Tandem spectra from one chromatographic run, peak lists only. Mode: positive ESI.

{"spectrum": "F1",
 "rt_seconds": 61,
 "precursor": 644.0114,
 "peakList": [[250.9566, 12], [329.7311, 8], [331.9475, 7], [334.3072, 5], [342.9001, 7], [389.1650, 6], [493.8577, 5], [499.7319, 6], [517.9955, 3], [518.8071, 4], [519.7274, 7], [538.0139, 14], [547.7521, 5], [562.0093, 10], [602.0172, 28], [603.0158, 20], [619.9738, 15], [635.5456, 6], [639.9499, 10], [644.0153, 100]]}

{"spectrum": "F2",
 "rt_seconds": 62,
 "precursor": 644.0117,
 "peakList": [[206.9649, 13], [288.9313, 8], [290.0139, 10], [359.0380, 6], [413.2622, 10], [499.0402, 7], [538.0068, 8], [540.0353, 10], [542.0140, 7], [558.0176, 9], [568.7194, 10], [575.9726, 7], [579.9538, 8], [601.9495, 9], [602.0220, 30], [603.0294, 13], [617.9475, 7], [619.9587, 9], [622.0475, 11], [639.9813, 9], [640.9719, 7], [644.0131, 100]]}

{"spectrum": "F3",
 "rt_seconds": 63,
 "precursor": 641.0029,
 "peakList": [[168.0097, 17], [246.1275, 21], [451.1599, 9], [460.4176, 6], [476.0067, 7], [479.9848, 12], [499.2711, 6], [540.0079, 25], [574.3259, 13], [602.0200, 100], [602.9884, 23], [603.0314, 37], [604.0256, 10]]}

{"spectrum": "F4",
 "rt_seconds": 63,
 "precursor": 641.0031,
 "peakList": [[330.9535, 35], [356.9135, 12], [400.9277, 12], [533.7634, 16], [535.9612, 40], [538.0114, 42], [540.0181, 20], [541.0135, 25], [562.0054, 19], [582.0169, 15], [583.0208, 28], [594.8034, 33], [601.9035, 26], [602.0238, 100], [637.9822, 10]]}

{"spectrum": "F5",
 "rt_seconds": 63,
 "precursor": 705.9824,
 "peakList": [[168.9865, 9], [233.1547, 8], [239.1003, 11], [314.9475, 8], [393.9702, 9], [458.9698, 9], [459.8083, 18], [517.8867, 9], [553.9587, 9], [555.9361, 12], [581.9485, 9], [582.0089, 18], [602.0262, 100], [603.0211, 9], [603.0701, 11], [644.0109, 62], [646.0142, 12], [657.9755, 9], [685.9548, 17], [694.7144, 11], [703.9825, 11], [705.9733, 78]]}

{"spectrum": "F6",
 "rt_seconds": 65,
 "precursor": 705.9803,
 "peakList": [[322.9450, 8], [338.9110, 7], [352.1278, 11], [392.9438, 7], [399.0558, 8], [432.9757, 9], [486.7794, 10], [502.0157, 9], [582.0126, 18], [593.9684, 7], [602.0227, 55], [602.0714, 11], [603.0328, 7], [619.9631, 8], [622.0483, 10], [622.2847, 9], [637.9830, 7], [644.0088, 100], [645.0013, 14], [661.8638, 6], [665.9779, 6], [705.9805, 48]]}

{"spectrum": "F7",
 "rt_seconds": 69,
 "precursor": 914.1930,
 "peakList": [[192.9961, 7], [194.7684, 8], [210.8191, 4], [263.9968, 9], [269.9450, 8], [291.1571, 9], [292.1518, 11], [293.0111, 6], [293.1720, 100], [294.1608, 8], [294.2453, 5], [331.2208, 6], [412.8718, 8], [491.9430, 7], [602.0532, 4], [622.0220, 5], [634.5939, 7], [644.0151, 20], [736.0546, 7], [788.7474, 5], [852.8611, 8], [878.1238, 5]]}

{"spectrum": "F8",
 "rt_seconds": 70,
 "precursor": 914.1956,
 "peakList": [[228.0283, 4], [236.9177, 7], [244.9971, 5], [284.9357, 5], [291.1583, 18], [293.1712, 100], [293.7999, 3], [294.1710, 12], [295.1738, 13], [314.9626, 8], [342.8246, 6], [496.8553, 6], [596.7347, 4], [608.7404, 6], [622.0187, 4], [623.0066, 8], [644.0086, 8], [708.0841, 5], [780.7009, 8], [911.9570, 5]]}

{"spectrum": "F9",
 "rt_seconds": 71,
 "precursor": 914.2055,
 "peakList": [[233.0329, 10], [238.2307, 13], [261.0783, 6], [291.1614, 23], [293.1742, 100], [294.1785, 7], [295.1899, 16], [474.8656, 9], [484.8585, 11], [518.8914, 6], [550.9924, 7], [554.8569, 7], [622.0095, 9], [635.8823, 9], [639.9116, 11], [644.0226, 39], [645.0036, 6], [733.9921, 6], [739.7364, 4], [752.6359, 7], [762.9277, 14], [825.9030, 9]]}

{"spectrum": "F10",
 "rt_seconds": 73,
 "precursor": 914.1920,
 "peakList": [[276.9722, 11], [289.1185, 7], [291.1578, 7], [293.1755, 100], [293.2420, 8], [293.2737, 10], [295.1914, 14], [299.9127, 6], [516.1236, 9], [545.7174, 8], [568.7145, 6], [622.0179, 11], [644.0157, 24], [645.0036, 6], [665.7046, 9], [683.6986, 10], [685.7499, 7], [686.8235, 8], [706.3163, 10], [737.0117, 11], [821.8340, 5], [906.2814, 6]]}

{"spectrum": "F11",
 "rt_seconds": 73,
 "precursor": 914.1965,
 "peakList": [[163.0609, 7], [221.9137, 5], [291.1625, 17], [293.0245, 5], [293.1744, 100], [293.2346, 7], [294.1819, 19], [355.1136, 7], [443.0437, 7], [505.8813, 5], [610.9097, 7], [622.0332, 5], [623.0168, 4], [644.0175, 8], [653.5812, 5], [687.7935, 8], [710.6489, 4], [733.8677, 4], [771.7410, 4], [772.6089, 4], [786.0633, 6], [865.8251, 4]]}

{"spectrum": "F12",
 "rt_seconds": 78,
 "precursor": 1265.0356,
 "peakList": [[249.1557, 10], [311.1992, 9], [490.6815, 7], [542.7153, 7], [548.7783, 11], [593.6266, 6], [594.6852, 7], [608.5389, 6], [643.9421, 9], [644.0130, 100], [645.0145, 14], [662.0256, 5], [676.8134, 5], [678.8179, 7], [802.8306, 10], [815.0280, 7], [831.2568, 5], [843.5817, 12], [852.7065, 8], [865.6700, 7], [875.9653, 7], [964.7361, 5]]}

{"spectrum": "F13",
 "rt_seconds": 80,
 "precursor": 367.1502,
 "peakList": [[142.0855, 15], [156.1015, 100], [157.0988, 15], [178.0485, 14], [181.0730, 11], [204.1004, 14], [219.0193, 11], [269.1247, 10], [294.0853, 5], [303.1351, 12], [309.9517, 4], [321.1497, 7], [340.2224, 13], [344.2292, 11]]}

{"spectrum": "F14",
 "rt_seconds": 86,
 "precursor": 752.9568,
 "peakList": [[505.8344, 11], [540.0054, 20], [601.9711, 10], [602.0449, 12], [603.0226, 12], [622.0552, 14], [665.9924, 15], [675.9472, 7], [685.9710, 17], [691.9138, 12], [693.8906, 9], [693.9427, 13], [695.9573, 7], [697.9542, 10], [705.1765, 7], [705.9823, 100], [706.9921, 40], [709.8898, 13], [711.9678, 12], [713.9296, 8], [713.9761, 8], [715.9730, 12]]}

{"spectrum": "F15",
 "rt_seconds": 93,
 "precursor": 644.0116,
 "peakList": [[167.9990, 11], [186.0139, 17], [207.9642, 17], [259.9759, 11], [269.9334, 17], [285.9518, 16], [339.8128, 12], [416.9645, 11], [451.1812, 14], [470.0695, 13], [477.9946, 10], [489.9959, 11], [521.9955, 10], [522.9828, 10], [528.7590, 13], [537.9957, 14], [541.9976, 16], [579.9646, 10], [583.9913, 13], [599.9820, 13], [602.0210, 100], [617.9814, 13]]}

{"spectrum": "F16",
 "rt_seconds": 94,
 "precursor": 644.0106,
 "peakList": [[165.9359, 9], [311.9485, 12], [331.9612, 10], [386.0124, 9], [393.9648, 15], [413.9860, 10], [441.1240, 14], [456.0009, 12], [477.9943, 11], [517.9615, 9], [518.0006, 10], [520.0023, 9], [535.9191, 10], [561.9716, 10], [582.0031, 22], [583.0443, 9], [602.0195, 58], [603.0202, 16], [617.9510, 10], [637.9658, 14], [641.9980, 16], [644.0135, 100]]}

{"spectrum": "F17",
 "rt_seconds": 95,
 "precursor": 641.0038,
 "peakList": [[273.7087, 9], [339.9942, 10], [373.9623, 7], [374.0101, 7], [375.0291, 6], [432.8848, 6], [460.9855, 6], [477.9858, 10], [503.7672, 7], [517.9901, 7], [520.7447, 8], [520.9944, 7], [538.0068, 10], [539.9951, 12], [541.0061, 6], [583.0024, 6], [595.3395, 7], [602.0201, 100], [602.0909, 11], [603.0370, 13], [604.0430, 10], [619.9093, 6]]}

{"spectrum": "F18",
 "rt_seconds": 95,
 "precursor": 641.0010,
 "peakList": [[313.1422, 8], [344.8828, 8], [377.2451, 8], [383.8865, 11], [412.1355, 6], [519.9987, 7], [528.8575, 7], [546.9134, 10], [562.0220, 5], [574.1606, 11], [581.9811, 7], [582.0363, 10], [602.0202, 100], [603.0248, 30], [603.1275, 7], [603.9844, 8], [604.5886, 5], [609.9822, 7]]}

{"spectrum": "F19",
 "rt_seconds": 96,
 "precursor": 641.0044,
 "peakList": [[168.0068, 9], [292.0021, 11], [294.9404, 9], [316.9621, 10], [455.9939, 7], [456.9862, 11], [471.9115, 8], [518.0121, 8], [522.7184, 10], [539.9565, 7], [540.0134, 8], [541.0201, 14], [553.3349, 9], [562.0175, 15], [569.4830, 7], [582.1211, 14], [602.0206, 100], [602.1458, 9], [603.0110, 17], [619.9943, 13], [622.0323, 9], [638.9632, 10]]}

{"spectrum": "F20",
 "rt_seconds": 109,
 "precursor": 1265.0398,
 "peakList": [[418.8530, 6], [509.8638, 6], [571.6391, 7], [609.8816, 11], [622.0016, 6], [623.0400, 7], [640.5976, 9], [644.0097, 100], [644.1762, 6], [645.0200, 43], [836.0950, 7], [864.6423, 11], [866.0849, 6], [866.7000, 6], [886.1768, 10], [914.5157, 5], [956.0703, 5], [980.4686, 8], [1069.0127, 11], [1093.7532, 8], [1121.3639, 6], [1200.2672, 5]]}

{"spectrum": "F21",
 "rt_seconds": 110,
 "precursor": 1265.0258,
 "peakList": [[132.9829, 11], [193.0045, 7], [346.8862, 7], [508.6549, 5], [526.5461, 6], [567.4957, 7], [604.7890, 6], [611.8588, 8], [636.1382, 3], [644.0166, 100], [644.0900, 6], [645.0135, 6], [646.0280, 13], [747.6249, 7], [936.5463, 6], [1013.7376, 5], [1030.3937, 6]]}

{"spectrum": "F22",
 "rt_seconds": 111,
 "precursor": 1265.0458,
 "peakList": [[378.7845, 8], [387.1079, 11], [461.0194, 11], [526.6322, 7], [580.7682, 6], [612.8379, 7], [615.8320, 9], [644.0164, 100], [645.0245, 13], [860.9349, 5], [909.7132, 8], [912.3795, 6], [939.4094, 4], [969.4023, 5], [1136.9238, 7], [1155.1589, 6], [1168.7157, 5], [1200.5363, 4]]}

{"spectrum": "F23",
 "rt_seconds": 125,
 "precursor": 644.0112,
 "peakList": [[168.0049, 9], [233.0565, 15], [243.9366, 8], [263.0390, 8], [270.9651, 9], [311.9601, 10], [316.8387, 10], [371.9664, 11], [373.9700, 15], [393.9771, 17], [455.9886, 12], [477.9875, 15], [512.8237, 9], [523.0090, 9], [538.0034, 9], [539.9932, 18], [582.0235, 8], [602.0334, 14], [602.4088, 11], [619.9582, 16], [641.0488, 10], [644.0070, 100]]}

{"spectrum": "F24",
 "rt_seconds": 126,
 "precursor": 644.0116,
 "peakList": [[132.9885, 11], [294.9879, 8], [332.9038, 6], [391.8775, 6], [400.0012, 12], [454.0063, 7], [457.9948, 6], [513.9240, 6], [520.0099, 12], [540.0115, 11], [558.0327, 6], [582.0063, 10], [582.0470, 17], [601.9644, 6], [602.0234, 74], [603.0444, 9], [622.0222, 9], [631.9767, 7], [637.9680, 8], [639.9766, 18], [640.9858, 10], [644.0132, 100]]}

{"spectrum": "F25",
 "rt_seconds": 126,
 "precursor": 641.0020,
 "peakList": [[205.0569, 5], [310.9843, 8], [322.0655, 7], [374.7721, 7], [413.9833, 5], [414.9436, 6], [430.9353, 6], [450.8369, 8], [455.1095, 7], [478.9895, 4], [518.0291, 6], [524.9624, 6], [538.0464, 4], [540.0029, 8], [580.9788, 4], [582.0191, 12], [602.0175, 100], [603.0219, 5], [603.0740, 6], [624.3043, 6], [631.0086, 6], [640.9976, 6]]}

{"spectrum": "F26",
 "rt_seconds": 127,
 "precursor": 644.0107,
 "peakList": [[134.0200, 10], [181.0207, 13], [249.9658, 17], [270.9105, 10], [309.9637, 15], [434.9684, 7], [455.9941, 14], [500.0155, 12], [518.0078, 6], [524.0082, 7], [538.0225, 9], [558.0215, 8], [562.0110, 10], [577.9953, 10], [602.0212, 66], [603.0280, 8], [617.9351, 11], [620.9782, 16], [638.0078, 16], [639.9608, 5], [641.0033, 12], [644.0115, 100]]}

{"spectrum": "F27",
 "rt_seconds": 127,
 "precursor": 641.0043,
 "peakList": [[170.9950, 11], [176.9931, 9], [207.1009, 7], [225.0961, 15], [263.0989, 9], [289.9235, 7], [326.9808, 6], [329.9850, 9], [330.1965, 14], [393.9668, 9], [426.8510, 12], [459.7266, 6], [503.0110, 7], [509.8495, 8], [512.7012, 6], [526.9365, 10], [534.7194, 7], [565.8163, 7], [582.0189, 15], [602.0193, 100], [603.0440, 10], [622.0352, 7]]}

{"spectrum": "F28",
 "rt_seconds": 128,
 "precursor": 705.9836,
 "peakList": [[185.1308, 4], [272.9221, 6], [396.0190, 6], [490.7392, 4], [513.9523, 6], [541.0820, 4], [578.9910, 5], [582.0021, 6], [595.9990, 5], [599.9703, 7], [602.0219, 47], [603.0391, 11], [619.9527, 4], [624.0568, 5], [644.0022, 100], [648.2531, 6], [670.0242, 6], [677.9640, 7], [683.9705, 7], [686.8562, 9], [688.2157, 5], [705.9802, 55]]}

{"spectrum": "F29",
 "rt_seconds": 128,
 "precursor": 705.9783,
 "peakList": [[238.0407, 22], [271.9957, 9], [288.0126, 8], [351.9732, 9], [398.8746, 12], [435.9845, 11], [516.8113, 10], [538.0031, 8], [542.9218, 9], [549.1529, 10], [552.6756, 8], [581.9297, 11], [582.0193, 14], [602.0292, 48], [602.1534, 8], [603.0262, 13], [603.0828, 7], [639.9651, 9], [644.0164, 100], [645.0092, 13], [685.9569, 15], [705.9772, 76]]}

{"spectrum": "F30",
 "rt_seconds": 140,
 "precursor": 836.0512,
 "peakList": [[143.9858, 8], [213.1077, 6], [215.0281, 100], [216.0314, 18], [217.0245, 38], [218.1114, 8], [218.9122, 8], [250.9444, 6], [329.2456, 5], [394.0657, 6], [406.7857, 5], [477.9995, 6], [540.2172, 8], [589.8840, 7], [635.0737, 9], [642.0062, 6], [644.0165, 8], [658.7274, 5], [659.9554, 5], [695.9639, 5], [698.9711, 5], [699.0079, 5]]}

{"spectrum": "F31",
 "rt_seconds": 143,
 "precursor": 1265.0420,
 "peakList": [[192.8308, 6], [216.9236, 10], [260.9351, 9], [458.8667, 6], [513.7411, 10], [622.0363, 5], [642.5298, 6], [644.0195, 100], [644.0956, 11], [645.0146, 31], [645.1829, 8], [646.0151, 8], [646.2638, 7], [713.6167, 5], [790.9292, 16], [908.2781, 4], [1015.4839, 6], [1065.9548, 8], [1080.2267, 5], [1150.4382, 5]]}

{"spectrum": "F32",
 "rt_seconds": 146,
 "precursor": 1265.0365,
 "peakList": [[143.0556, 11], [255.7405, 11], [293.0905, 7], [420.7781, 8], [429.2484, 7], [518.0375, 7], [585.7632, 6], [588.9399, 5], [603.1464, 9], [606.8074, 6], [643.7307, 9], [644.0110, 100], [644.9589, 10], [645.0067, 14], [825.6995, 7], [845.2836, 11], [862.5734, 9], [917.5803, 12], [966.2353, 9], [987.5910, 7], [1009.7209, 6], [1073.9814, 7]]}

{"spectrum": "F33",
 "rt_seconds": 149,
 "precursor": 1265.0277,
 "peakList": [[412.7883, 5], [517.1011, 7], [544.8193, 6], [584.7537, 7], [601.9076, 13], [617.6172, 6], [644.0073, 100], [645.0073, 8], [666.7101, 5], [778.4380, 11], [871.7850, 5], [916.8117, 10], [1033.8060, 3], [1041.8735, 4], [1041.9653, 4], [1047.3586, 12], [1087.4438, 5], [1213.5649, 5]]}

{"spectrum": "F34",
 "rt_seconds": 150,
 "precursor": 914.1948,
 "peakList": [[215.9536, 12], [258.9951, 8], [259.0511, 10], [269.9286, 9], [276.9857, 13], [291.1543, 100], [292.1579, 21], [293.1717, 73], [294.1688, 20], [295.1906, 11], [295.9609, 8], [310.1641, 8], [427.4356, 8], [458.0554, 14], [491.5515, 9], [506.3968, 9], [579.9698, 8], [611.2878, 12], [644.0013, 23], [646.0220, 9], [662.6036, 11], [726.1064, 8]]}

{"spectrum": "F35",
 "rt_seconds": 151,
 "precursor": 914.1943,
 "peakList": [[277.9542, 7], [279.1538, 4], [291.1023, 4], [291.1584, 61], [292.1565, 11], [292.3115, 5], [293.1743, 100], [294.1831, 10], [295.1776, 7], [311.1711, 5], [313.9866, 4], [376.1674, 5], [386.0521, 6], [504.7415, 5], [561.4077, 5], [582.6258, 5], [588.8619, 5], [644.0088, 35], [645.0215, 8], [657.9942, 4], [668.2167, 4], [742.4608, 6]]}

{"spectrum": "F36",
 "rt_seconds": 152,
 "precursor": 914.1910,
 "peakList": [[291.1577, 71], [292.1607, 21], [293.1719, 100], [294.1795, 25], [313.2137, 14], [353.9711, 9], [403.0015, 9], [515.4481, 11], [531.6414, 11], [539.0547, 20], [552.9486, 10], [601.9799, 8], [637.5787, 12], [641.3422, 9], [644.0063, 55], [644.0702, 11], [644.1412, 8], [645.0146, 15], [718.9747, 13], [783.2272, 13], [814.0578, 11], [885.9724, 11]]}

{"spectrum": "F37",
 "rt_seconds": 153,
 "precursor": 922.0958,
 "peakList": [[226.1028, 7], [260.9115, 6], [287.8026, 9], [301.0276, 5], [301.0711, 100], [301.1390, 6], [302.0784, 29], [302.1511, 5], [303.0517, 6], [323.0518, 5], [378.9387, 9], [437.0269, 5], [465.0763, 10], [523.1043, 5], [571.4497, 7], [595.9852, 6], [644.0253, 5], [662.9922, 5], [694.8778, 4], [729.8052, 5], [782.5738, 5], [789.9715, 7]]}

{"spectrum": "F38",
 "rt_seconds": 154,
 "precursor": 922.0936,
 "peakList": [[290.9037, 5], [300.1746, 4], [301.0729, 100], [302.0272, 3], [302.0734, 28], [323.0565, 4], [357.1029, 3], [420.9890, 3], [453.9555, 3], [555.0358, 4], [564.0658, 3], [577.4935, 3], [622.0283, 6], [629.9911, 3], [644.0154, 4], [664.0748, 4], [667.6358, 5], [699.6982, 4], [739.0726, 4], [857.2275, 3], [862.3745, 4], [898.0781, 3]]}

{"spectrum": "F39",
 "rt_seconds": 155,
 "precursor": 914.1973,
 "peakList": [[172.0361, 4], [190.9358, 4], [291.1558, 13], [293.0951, 3], [293.1734, 100], [294.1785, 11], [311.1802, 4], [320.0582, 3], [335.2246, 4], [471.0188, 3], [587.0236, 4], [613.1387, 4], [622.0248, 4], [640.6149, 4], [644.0187, 18], [660.5104, 3], [697.0063, 5], [700.0211, 4], [706.9915, 3], [733.1456, 3], [840.0069, 5], [848.9213, 3]]}

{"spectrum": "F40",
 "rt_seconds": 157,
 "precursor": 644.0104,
 "peakList": [[212.9179, 8], [226.0551, 6], [232.9258, 8], [244.9198, 8], [293.9386, 5], [327.9572, 6], [332.9596, 7], [413.9199, 7], [426.1696, 7], [436.1431, 5], [455.8875, 6], [477.9796, 6], [518.0029, 10], [519.9895, 8], [529.0062, 8], [540.1138, 5], [582.0169, 13], [600.6270, 8], [602.0290, 100], [603.0312, 10], [641.0064, 10], [644.0134, 45]]}

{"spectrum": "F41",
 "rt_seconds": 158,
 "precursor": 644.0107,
 "peakList": [[373.9666, 12], [431.9461, 8], [435.9711, 8], [454.0128, 8], [455.9914, 9], [457.0029, 8], [479.9961, 7], [480.9861, 8], [517.9968, 9], [519.0097, 8], [537.9882, 7], [540.0066, 7], [549.0737, 7], [559.3755, 7], [576.2033, 7], [577.0776, 7], [602.0238, 100], [603.0225, 27], [608.9724, 13], [639.9409, 9], [639.9919, 10], [644.0159, 71]]}

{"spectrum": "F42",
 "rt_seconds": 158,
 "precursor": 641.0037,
 "peakList": [[130.0854, 10], [167.0173, 8], [240.1025, 12], [310.9838, 10], [316.1624, 7], [333.0806, 7], [342.1889, 6], [420.9717, 6], [443.1030, 8], [449.0209, 6], [467.0222, 7], [503.0544, 11], [517.9897, 6], [537.9949, 6], [561.9987, 6], [577.9478, 7], [583.0210, 11], [602.0296, 100], [603.0130, 17], [616.1019, 7], [620.0001, 6], [637.9730, 6]]}

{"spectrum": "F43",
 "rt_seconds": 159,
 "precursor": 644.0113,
 "peakList": [[138.0399, 9], [215.1441, 15], [268.9798, 10], [288.9343, 15], [311.9390, 10], [351.9446, 14], [373.9712, 10], [437.0663, 11], [455.9457, 10], [458.1712, 10], [460.8204, 9], [520.9927, 14], [524.9838, 10], [539.9957, 10], [540.0547, 10], [555.9536, 9], [562.9715, 9], [599.9594, 11], [602.0201, 100], [603.0336, 16], [617.9577, 12], [644.0116, 68]]}

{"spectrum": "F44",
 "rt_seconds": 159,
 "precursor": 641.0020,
 "peakList": [[209.9959, 10], [245.0580, 11], [257.0340, 9], [287.1613, 10], [289.0588, 10], [405.6844, 9], [455.9719, 8], [477.9412, 10], [477.9828, 11], [496.9854, 8], [516.9217, 13], [518.0154, 11], [518.0788, 12], [557.1262, 12], [561.2317, 10], [582.0164, 12], [602.0205, 100], [603.0276, 10], [619.9764, 8], [621.9966, 8], [630.9784, 19], [638.9791, 8]]}

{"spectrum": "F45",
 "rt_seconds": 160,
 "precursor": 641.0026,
 "peakList": [[262.0311, 12], [299.0842, 17], [364.9370, 15], [406.1370, 14], [421.9249, 12], [449.0858, 14], [477.9771, 16], [480.0667, 21], [493.1478, 19], [520.2924, 19], [523.1963, 25], [540.0026, 25], [552.9932, 16], [557.9971, 18], [581.9724, 23], [582.0370, 22], [601.9555, 31], [602.0169, 100], [602.9701, 12], [603.0256, 34], [617.9370, 21], [624.1067, 15]]}

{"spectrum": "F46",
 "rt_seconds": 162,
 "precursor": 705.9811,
 "peakList": [[177.0472, 20], [209.0813, 17], [228.8200, 13], [266.0955, 14], [311.0052, 12], [417.1901, 10], [420.1580, 9], [428.1043, 10], [459.5553, 16], [521.2541, 9], [543.9454, 10], [576.6635, 10], [599.0665, 9], [601.9182, 14], [602.0272, 48], [619.9419, 9], [622.0292, 26], [624.3300, 11], [643.9995, 43], [675.6502, 15], [677.9655, 15], [705.9880, 100]]}

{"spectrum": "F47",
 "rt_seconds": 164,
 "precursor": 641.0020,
 "peakList": [[213.1180, 8], [238.0372, 4], [245.0578, 6], [273.0669, 10], [308.0849, 8], [312.9316, 6], [401.1193, 7], [411.8713, 7], [413.8752, 5], [415.1330, 6], [455.9930, 9], [519.9879, 6], [540.0012, 6], [556.2165, 4], [563.0256, 5], [582.0134, 11], [601.8325, 5], [602.0250, 100], [603.0405, 10], [617.9636, 6], [622.0252, 6], [641.0052, 15]]}

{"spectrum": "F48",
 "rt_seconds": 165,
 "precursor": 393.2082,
 "peakList": [[104.1058, 13], [129.1042, 9], [144.0954, 11], [149.0249, 37], [211.1272, 17], [212.9032, 13], [221.0659, 8], [222.1087, 11], [222.8986, 16], [241.8412, 13], [243.0805, 12], [247.9332, 15], [267.9355, 12], [269.8972, 9], [308.1504, 10], [326.9986, 11], [330.9476, 8], [335.1525, 8], [336.9557, 13], [353.9589, 10], [373.9613, 8], [393.2086, 100]]}

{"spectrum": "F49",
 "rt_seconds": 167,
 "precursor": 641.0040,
 "peakList": [[220.9363, 8], [235.0388, 7], [248.9170, 6], [274.9512, 5], [311.0325, 5], [320.0512, 5], [330.9828, 6], [361.9813, 5], [416.0450, 5], [455.9971, 9], [482.8288, 6], [502.9477, 5], [518.0137, 17], [561.8400, 5], [582.0082, 11], [583.0089, 5], [602.0269, 100], [602.3368, 5], [603.0175, 14], [608.7617, 5], [639.2621, 6], [640.9947, 22]]}

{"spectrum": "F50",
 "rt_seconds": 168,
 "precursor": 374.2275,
 "peakList": [[107.0885, 15], [116.0691, 14], [116.0901, 25], [126.9922, 18], [158.1176, 100], [181.0584, 15], [184.0757, 16], [229.9250, 13], [229.9465, 16], [229.9749, 20], [231.1777, 14], [243.0897, 11], [249.9627, 23], [270.9706, 24], [273.1709, 20], [288.9892, 20], [290.0079, 11], [293.1403, 13], [327.9272, 12], [331.2157, 13], [335.1354, 14], [349.9503, 17]]}

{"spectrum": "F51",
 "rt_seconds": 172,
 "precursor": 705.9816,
 "peakList": [[188.0522, 16], [284.1639, 13], [298.1013, 16], [323.1854, 13], [348.1203, 15], [462.2251, 12], [474.8707, 18], [475.9802, 13], [485.9317, 18], [511.9702, 14], [518.9738, 17], [529.1317, 18], [560.1238, 14], [582.0013, 26], [602.0142, 27], [622.0188, 19], [640.1523, 16], [644.0032, 100], [680.9802, 15], [681.8431, 13], [685.9734, 23], [705.9910, 77]]}

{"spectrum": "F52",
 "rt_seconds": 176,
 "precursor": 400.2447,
 "peakList": [[98.0950, 11], [99.9856, 19], [113.9612, 16], [115.9572, 14], [116.9609, 14], [120.0794, 14], [132.0795, 8], [133.9677, 12], [158.1175, 100], [162.0587, 13], [182.9802, 8], [183.9574, 12], [243.9197, 12], [249.9574, 14], [265.9475, 15], [296.1561, 11], [311.9437, 10], [342.0217, 7], [343.1371, 7], [356.1361, 7], [373.9733, 10], [397.9466, 9]]}

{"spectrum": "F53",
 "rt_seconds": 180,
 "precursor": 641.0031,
 "peakList": [[187.1083, 6], [198.0459, 6], [273.1021, 5], [284.1580, 6], [290.0047, 5], [382.0353, 5], [394.9517, 5], [398.6602, 8], [406.8445, 5], [491.0953, 8], [497.0689, 4], [497.1853, 8], [517.9697, 7], [540.0141, 5], [540.0413, 5], [543.0308, 6], [582.0296, 5], [602.0294, 100], [602.1110, 6], [603.0165, 28], [636.8726, 5], [641.0026, 19]]}

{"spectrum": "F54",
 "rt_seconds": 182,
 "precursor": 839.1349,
 "peakList": [[208.8738, 4], [211.0230, 13], [218.0872, 6], [218.1145, 100], [219.1179, 37], [311.0348, 10], [424.1103, 7], [429.7455, 6], [505.1688, 6], [513.0394, 5], [521.6240, 8], [531.8749, 6], [623.0338, 7], [639.9747, 4], [640.9758, 5], [644.0067, 9], [645.0165, 5], [660.7756, 5], [679.9705, 5], [690.0087, 10], [751.9707, 4], [837.2093, 8]]}

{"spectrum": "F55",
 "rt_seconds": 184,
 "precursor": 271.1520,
 "peakList": [[124.0610, 15], [148.1215, 9], [165.0870, 100], [165.1489, 13], [166.0886, 20], [170.0545, 10], [179.1068, 10], [195.0958, 10], [212.0075, 7], [228.0282, 10], [229.0473, 9]]}

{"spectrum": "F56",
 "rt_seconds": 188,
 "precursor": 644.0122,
 "peakList": [[125.9956, 15], [144.0980, 12], [212.9125, 10], [251.9391, 10], [300.9859, 10], [316.9512, 9], [372.9526, 10], [377.9443, 9], [379.0613, 11], [477.9831, 12], [498.0120, 10], [520.0063, 16], [521.9954, 11], [538.0240, 12], [541.9841, 10], [582.0320, 22], [599.9784, 11], [602.0262, 100], [603.0145, 14], [637.9862, 12], [639.9661, 13], [644.0104, 93]]}

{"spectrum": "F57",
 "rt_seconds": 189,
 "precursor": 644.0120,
 "peakList": [[125.0759, 16], [189.0383, 14], [207.9860, 14], [313.8741, 10], [316.9431, 17], [318.1693, 16], [393.1172, 11], [403.8311, 10], [458.9792, 11], [459.9695, 16], [485.0619, 15], [496.9750, 10], [518.0037, 11], [521.9901, 13], [523.8463, 11], [534.9160, 10], [540.9948, 11], [602.0251, 100], [603.0307, 23], [620.9761, 10], [639.9589, 21], [644.0170, 32]]}

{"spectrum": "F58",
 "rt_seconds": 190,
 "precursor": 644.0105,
 "peakList": [[125.9932, 16], [213.1197, 10], [230.9837, 15], [243.1071, 12], [310.1808, 14], [311.1157, 9], [334.6584, 18], [335.8665, 10], [387.0107, 11], [396.9550, 15], [435.9674, 9], [501.7583, 16], [518.0392, 9], [558.0187, 13], [562.0074, 10], [582.0007, 11], [599.9548, 9], [602.0270, 100], [602.4743, 9], [617.9630, 10], [619.9628, 13], [644.0125, 73]]}

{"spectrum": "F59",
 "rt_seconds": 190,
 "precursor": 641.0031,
 "peakList": [[167.9992, 7], [175.1179, 7], [201.1212, 6], [256.8967, 7], [279.0884, 11], [329.9810, 7], [340.1819, 8], [397.1953, 6], [435.6658, 12], [483.0343, 8], [495.5289, 8], [562.0045, 9], [573.0166, 7], [582.0219, 17], [602.0236, 100], [602.1201, 6], [603.0298, 35], [619.9780, 9], [622.0313, 8], [622.2341, 9], [637.9635, 6], [640.9973, 12]]}

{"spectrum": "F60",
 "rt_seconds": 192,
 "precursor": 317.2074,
 "peakList": [[98.0963, 20], [101.0136, 3], [101.1002, 2], [105.0671, 3], [116.0649, 3], [119.0603, 1], [141.0647, 3], [144.1002, 3], [149.0540, 2], [157.8943, 2], [158.0699, 4], [158.1163, 100], [158.1567, 2], [159.1211, 25], [163.0729, 3], [166.0725, 3], [175.1267, 3], [185.0953, 4], [191.0705, 3], [225.1060, 2], [231.1058, 3], [233.1349, 2]]}

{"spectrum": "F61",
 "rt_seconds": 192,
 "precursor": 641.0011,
 "peakList": [[211.1059, 10], [218.8602, 6], [241.1136, 6], [314.1338, 6], [315.0267, 7], [317.9928, 7], [351.1065, 9], [362.1203, 8], [455.9875, 6], [456.0291, 7], [476.9805, 10], [507.0619, 10], [539.9973, 8], [542.7805, 8], [555.4955, 9], [570.9245, 7], [582.0199, 7], [601.9664, 11], [602.0208, 100], [603.0222, 21], [622.0259, 18], [637.9799, 7]]}

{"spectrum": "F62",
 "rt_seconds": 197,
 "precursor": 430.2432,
 "peakList": [[99.0473, 10], [115.0376, 16], [123.1139, 15], [126.0532, 9], [134.0707, 7], [151.9756, 7], [159.0660, 36], [160.0690, 7], [161.0630, 9], [174.0796, 6], [177.1013, 11], [186.0658, 7], [198.0715, 7], [216.1236, 100], [217.1243, 12], [234.8267, 8], [235.0697, 8], [242.1422, 7], [298.2024, 6], [313.1975, 8], [395.2149, 7], [430.2427, 18]]}

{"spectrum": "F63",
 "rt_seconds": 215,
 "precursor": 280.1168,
 "peakList": [[104.8826, 6], [145.1595, 4], [149.0265, 5], [164.0393, 6], [165.0196, 4], [166.0197, 7], [166.0510, 16], [174.9142, 3], [178.0190, 5], [178.0502, 100], [192.0661, 22], [193.0650, 6], [201.0450, 3], [206.0662, 2], [234.1085, 40], [235.0997, 8]]}

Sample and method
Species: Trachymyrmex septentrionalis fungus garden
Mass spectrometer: maXis
Method: reverse phase C18, ESI positive, maXis Q-TOF
Latitude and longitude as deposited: 33.08 N, 81.77 W
Material: fungus garden
Extract: dichloromethane-methanol 2:1
Dataset: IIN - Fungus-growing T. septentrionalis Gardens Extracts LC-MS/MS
